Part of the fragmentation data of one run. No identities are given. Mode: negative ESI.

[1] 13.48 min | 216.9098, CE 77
59.014 76
79.957 25
96.960 100
121.159 5
174.992 16
199.852 9

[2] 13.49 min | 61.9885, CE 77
45.994 7
61.988 100

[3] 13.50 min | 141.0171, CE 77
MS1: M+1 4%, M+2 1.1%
59.014 100

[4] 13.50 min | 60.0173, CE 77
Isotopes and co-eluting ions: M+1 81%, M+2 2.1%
60.017 100

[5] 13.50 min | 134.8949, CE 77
80.965 1
92.941 1
99.926 11
134.895 100

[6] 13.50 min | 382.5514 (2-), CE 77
83.553 83
96.949 97
154.153 100

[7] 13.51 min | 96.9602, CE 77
78.959 8
79.958 20
96.960 100

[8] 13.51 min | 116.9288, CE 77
73.030 7
99.926 30
116.929 100

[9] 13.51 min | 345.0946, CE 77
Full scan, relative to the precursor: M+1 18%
51.244 42
51.832 37
58.893 38
73.486 44
82.359 43
109.360 44
128.035 100
155.208 53
341.489 39

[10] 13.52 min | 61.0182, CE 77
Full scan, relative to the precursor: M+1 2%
61.018 100

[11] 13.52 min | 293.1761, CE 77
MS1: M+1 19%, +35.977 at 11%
68.082 6
71.014 6
192.114 8
220.147 47
221.155 100
236.105 51

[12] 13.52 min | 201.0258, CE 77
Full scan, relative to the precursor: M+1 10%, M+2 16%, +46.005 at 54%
55.086 5
59.014 100
157.036 5
194.248 4

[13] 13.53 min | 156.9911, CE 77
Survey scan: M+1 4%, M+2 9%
46.441 9
47.001 10
59.014 100
145.235 9

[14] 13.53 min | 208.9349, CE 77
47.082 98
47.601 100
61.840 93
93.415 94
130.378 100
156.705 91

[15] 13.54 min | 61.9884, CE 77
45.994 6
61.988 100

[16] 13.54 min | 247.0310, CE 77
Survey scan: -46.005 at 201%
77.011 63
94.126 35
121.099 34
124.020 100

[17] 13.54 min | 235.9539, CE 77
51.224 32
58.442 31
59.014 100
65.926 32
70.418 32
78.130 36
117.535 36

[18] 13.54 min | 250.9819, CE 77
80.145 75
89.132 91
135.593 98
143.782 100
178.761 84

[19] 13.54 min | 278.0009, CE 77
57.967 79
61.988 100
74.343 74
80.461 70
110.301 77
115.346 75
152.225 82
250.757 80

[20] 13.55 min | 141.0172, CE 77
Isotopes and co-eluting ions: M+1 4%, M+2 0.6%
59.014 100

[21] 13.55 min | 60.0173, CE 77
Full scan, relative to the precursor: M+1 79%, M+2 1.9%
60.017 100

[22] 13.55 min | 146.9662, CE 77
61.989 100
103.041 8
129.020 10

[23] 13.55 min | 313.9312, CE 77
57.097 16
61.988 100
87.981 14
99.352 14
153.935 13
275.587 15

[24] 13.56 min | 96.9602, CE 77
53.930 1
78.959 22
79.957 18
96.960 100

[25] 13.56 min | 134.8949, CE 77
48.329 1
53.813 2
65.241 1
99.926 14
111.382 2
134.895 100

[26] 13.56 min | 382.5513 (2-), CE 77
122.535 53
122.690 49
123.145 62
134.048 100
160.110 49
195.003 51
251.266 54
346.358 49
546.680 53
710.938 52

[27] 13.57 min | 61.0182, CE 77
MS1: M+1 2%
60.993 1
61.018 100

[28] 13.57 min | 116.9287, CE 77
73.030 10
99.926 30
109.994 2
116.929 100

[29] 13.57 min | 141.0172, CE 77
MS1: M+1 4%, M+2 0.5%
59.014 100
59.431 22
60.018 85
69.177 20
80.652 22

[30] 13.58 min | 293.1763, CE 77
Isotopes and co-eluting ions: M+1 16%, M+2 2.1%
71.014 10
192.117 16
220.147 44
221.155 100
236.106 50

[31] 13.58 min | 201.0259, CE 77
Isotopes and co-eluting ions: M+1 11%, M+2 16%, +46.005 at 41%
47.046 5
59.014 100
134.939 5
157.036 6

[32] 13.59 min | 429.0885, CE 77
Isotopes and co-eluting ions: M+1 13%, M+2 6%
122.147 52
128.036 100
143.047 67
320.043 47
405.135 47

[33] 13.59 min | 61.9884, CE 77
45.994 7
61.989 100

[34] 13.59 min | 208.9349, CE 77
70.919 83
122.161 100
128.879 83
184.069 78

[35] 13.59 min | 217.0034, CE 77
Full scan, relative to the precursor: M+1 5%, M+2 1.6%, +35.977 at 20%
59.014 100
96.960 7
97.041 5
174.993 28
217.004 8

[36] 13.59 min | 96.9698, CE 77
50.919 5
78.959 100
79.957 69

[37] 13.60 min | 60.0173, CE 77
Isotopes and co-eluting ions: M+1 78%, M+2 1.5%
60.017 100

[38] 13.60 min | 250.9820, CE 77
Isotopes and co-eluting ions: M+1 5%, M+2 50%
59.181 79
66.319 84
72.278 85
94.690 94
149.104 100
166.078 86

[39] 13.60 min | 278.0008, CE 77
54.502 89
56.285 83
61.988 100
63.649 93
81.731 86
96.028 84
124.964 98
144.737 89
231.581 86

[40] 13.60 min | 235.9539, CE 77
59.014 100
62.637 42
107.516 36

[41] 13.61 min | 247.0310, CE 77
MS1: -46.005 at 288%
77.011 100
90.923 54
124.020 94
221.975 57

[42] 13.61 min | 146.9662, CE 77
61.988 100
129.020 4

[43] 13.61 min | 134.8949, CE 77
43.923 2
99.926 17
134.895 100

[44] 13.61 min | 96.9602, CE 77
78.959 54
79.958 23
96.960 100

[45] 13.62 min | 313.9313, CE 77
51.716 16
55.431 14
61.988 100
90.037 20
115.923 16
118.640 15
142.624 16

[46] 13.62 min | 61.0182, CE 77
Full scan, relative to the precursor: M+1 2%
61.018 100

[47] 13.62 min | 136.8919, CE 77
99.926 12
136.892 100

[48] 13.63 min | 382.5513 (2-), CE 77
134.048 100
137.581 76
155.597 68
156.283 92
212.329 69

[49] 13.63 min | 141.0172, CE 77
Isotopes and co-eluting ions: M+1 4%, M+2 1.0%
59.014 100

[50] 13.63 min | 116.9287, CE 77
73.030 13
99.926 36
116.929 100

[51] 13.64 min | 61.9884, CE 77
45.994 7
61.988 100

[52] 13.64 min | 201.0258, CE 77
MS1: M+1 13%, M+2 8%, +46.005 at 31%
59.014 100
74.073 5
107.881 5

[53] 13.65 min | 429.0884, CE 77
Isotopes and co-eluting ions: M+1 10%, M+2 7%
91.128 41
96.934 51
120.936 44
128.035 100
140.158 40
143.047 54
254.803 65

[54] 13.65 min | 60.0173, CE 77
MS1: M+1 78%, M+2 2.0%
59.014 1
60.017 100

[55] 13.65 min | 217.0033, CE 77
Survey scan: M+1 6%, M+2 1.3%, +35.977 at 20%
59.014 100
174.993 33
193.074 4
217.002 10

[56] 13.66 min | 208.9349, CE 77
109.870 96
163.320 100
179.715 87

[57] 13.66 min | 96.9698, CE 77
78.959 100
79.957 29
96.970 35

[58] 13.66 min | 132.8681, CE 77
43.019 11
71.014 57
72.994 20
115.004 100
132.868 49

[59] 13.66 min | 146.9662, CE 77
61.988 100

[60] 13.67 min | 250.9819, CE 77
108.104 100
111.049 90

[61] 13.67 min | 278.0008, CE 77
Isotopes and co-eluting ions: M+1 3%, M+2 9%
61.989 100
130.895 71

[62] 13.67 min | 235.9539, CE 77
57.774 51
58.497 47
59.014 100
67.142 47
93.357 56
211.283 50

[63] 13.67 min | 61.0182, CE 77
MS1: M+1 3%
61.018 100

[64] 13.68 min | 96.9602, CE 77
78.959 84
79.958 23
96.961 100

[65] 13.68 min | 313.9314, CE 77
50.798 15
61.988 100
72.080 17
83.455 16
96.159 19
110.702 15
157.897 20

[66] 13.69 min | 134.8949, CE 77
99.926 11
125.930 1
134.895 100

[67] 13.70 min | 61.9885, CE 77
45.994 7
61.989 100

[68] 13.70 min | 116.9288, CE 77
73.030 13
99.926 40
116.929 100

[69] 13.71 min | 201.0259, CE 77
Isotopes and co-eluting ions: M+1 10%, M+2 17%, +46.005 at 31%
59.014 100
157.036 6
201.027 5

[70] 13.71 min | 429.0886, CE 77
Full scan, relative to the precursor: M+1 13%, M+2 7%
61.766 46
68.237 48
95.466 41
107.425 50
108.787 50
128.036 100
134.350 47
220.459 55
320.032 56
390.462 50

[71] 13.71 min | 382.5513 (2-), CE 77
80.791 86
122.327 82
134.048 100
385.688 97

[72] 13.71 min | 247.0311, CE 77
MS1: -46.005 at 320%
52.941 88
56.115 73
73.611 81
76.289 72
77.011 100
93.158 83
228.502 75

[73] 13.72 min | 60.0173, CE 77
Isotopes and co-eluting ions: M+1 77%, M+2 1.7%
60.017 100

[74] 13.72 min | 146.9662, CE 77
61.988 100

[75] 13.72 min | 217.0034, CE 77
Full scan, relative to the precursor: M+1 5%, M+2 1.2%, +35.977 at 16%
59.014 100
174.993 21
213.879 5
217.003 5

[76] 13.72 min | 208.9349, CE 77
71.178 76
76.640 100
83.347 73
85.039 75
86.582 76
94.565 73
173.151 71

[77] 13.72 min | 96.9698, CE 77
78.959 100
79.957 25
96.970 33

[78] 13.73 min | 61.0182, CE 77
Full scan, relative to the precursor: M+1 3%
60.993 1
61.018 100

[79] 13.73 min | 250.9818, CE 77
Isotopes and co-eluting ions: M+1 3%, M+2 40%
50.290 90
56.863 92
119.336 100
161.343 92
226.890 91

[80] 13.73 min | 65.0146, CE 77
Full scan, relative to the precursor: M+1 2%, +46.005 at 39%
56.840 5
65.015 100

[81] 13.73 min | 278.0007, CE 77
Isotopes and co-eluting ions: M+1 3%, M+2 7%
61.989 100
75.866 62
105.434 62
110.437 60
258.322 54

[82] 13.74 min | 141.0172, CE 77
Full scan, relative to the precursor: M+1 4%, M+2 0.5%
59.014 100

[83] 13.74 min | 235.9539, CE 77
53.296 33
56.652 37
59.014 100
85.841 32
119.824 38
130.844 32
143.761 33

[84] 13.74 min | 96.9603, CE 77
78.959 100
79.958 19
96.961 93

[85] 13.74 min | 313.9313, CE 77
61.988 100
71.915 15
110.094 16
140.615 15

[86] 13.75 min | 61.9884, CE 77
45.994 6
61.988 100

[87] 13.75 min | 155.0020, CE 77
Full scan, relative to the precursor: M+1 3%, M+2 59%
96.736 100

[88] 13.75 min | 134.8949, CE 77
63.370 2
99.926 11
134.895 100

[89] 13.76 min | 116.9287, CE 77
73.030 12
99.926 41
116.929 100

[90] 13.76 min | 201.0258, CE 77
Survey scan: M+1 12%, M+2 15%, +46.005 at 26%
59.014 100
113.051 5
147.093 6
159.901 5
201.028 7

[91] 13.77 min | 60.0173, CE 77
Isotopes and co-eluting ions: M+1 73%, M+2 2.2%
59.014 1
60.017 100

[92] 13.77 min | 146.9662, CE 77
61.988 100

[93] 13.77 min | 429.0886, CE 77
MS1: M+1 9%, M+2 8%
128.035 100
143.047 79
237.095 46
304.063 54
330.398 46

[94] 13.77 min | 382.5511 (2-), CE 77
80.431 100
127.683 91
241.842 83
248.047 87
255.013 99
538.002 88

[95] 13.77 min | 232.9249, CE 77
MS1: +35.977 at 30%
154.949 13
193.216 11
214.914 100
232.926 30

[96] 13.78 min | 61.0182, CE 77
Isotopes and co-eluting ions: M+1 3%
61.018 100

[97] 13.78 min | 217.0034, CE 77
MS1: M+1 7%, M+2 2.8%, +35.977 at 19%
58.351 5
59.014 100
72.859 5
97.427 5
144.382 5
174.993 32
217.005 6

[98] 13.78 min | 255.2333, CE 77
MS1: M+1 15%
81.008 6
255.233 100

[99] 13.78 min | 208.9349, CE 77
57.467 85
58.066 88
61.826 90
102.655 96
108.707 100
147.024 91
203.309 100

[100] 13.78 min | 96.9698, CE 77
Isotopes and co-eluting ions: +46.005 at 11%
78.959 100
79.958 22
96.970 35

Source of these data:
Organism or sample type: Escherichia coli
MS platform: Thermo Orbitrap Exploris 240
This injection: material: bacterial cell pellet; time: 4 h; dose: 4x MIC; strain: clinical isolate
Project: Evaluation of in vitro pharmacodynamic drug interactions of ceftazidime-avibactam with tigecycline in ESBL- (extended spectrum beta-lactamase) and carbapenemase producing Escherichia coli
